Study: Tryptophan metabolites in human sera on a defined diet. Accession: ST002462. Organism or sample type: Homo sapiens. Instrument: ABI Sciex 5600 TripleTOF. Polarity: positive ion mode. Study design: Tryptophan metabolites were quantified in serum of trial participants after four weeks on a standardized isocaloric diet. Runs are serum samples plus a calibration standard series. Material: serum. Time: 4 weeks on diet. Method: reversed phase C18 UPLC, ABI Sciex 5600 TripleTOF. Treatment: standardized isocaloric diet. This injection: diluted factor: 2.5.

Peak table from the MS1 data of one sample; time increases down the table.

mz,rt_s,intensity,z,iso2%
295.186,1014,1.3e2,-,-
333.319,1014,1.3e2,-,-
373.353,1014,1.2e2,-,-
357.189,1014,1.1e2,-,-
355.109,1014,1.0e2,-,-
317.308,1014,9.8e1,-,-
457.337,1014,9.1e1,-,-
386.352,1014,7.1e1,-,-
229.240,1017,5.0e2,-,-
419.366,1017,4.2e2,-,-
350.335,1017,3.2e2,2,-
365.343,1017,3.0e2,2,-
189.183,1017,1.8e2,-,-
369.231,1017,1.5e2,-,-
251.226,1017,1.3e2,-,-
341.205,1017,1.1e2,-,-
398.335,1017,9.8e1,-,-
245.252,1017,9.2e1,-,-
355.257,1017,8.6e1,-,-
400.316,1017,8.3e1,-,-
327.116,1017,8.3e1,-,-
409.336,1017,7.7e1,-,-
213.134,1017,6.6e1,-,-
429.292,1019,5.0e2,-,-
355.328,1019,4.4e2,2,-
359.353,1019,1.9e2,-,-
341.199,1019,1.6e2,-,-
317.144,1019,1.5e2,-,-
237.248,1019,7.7e1,-,-
332.155,1021,1.3e2,-,-
393.254,1021,8.2e1,-,-
400.377,1024,4.4e2,-,-
357.845,1024,2.6e2,3,-
358.344,1024,1.3e2,-,-
367.288,1024,1.2e2,-,-
167.050,1026,4.7e2,-,-
397.376,1026,1.6e2,-,-
481.317,1026,1.1e2,-,-
121.039,1026,8.1e1,-,-
70.996,1026,5.2e1,-,-
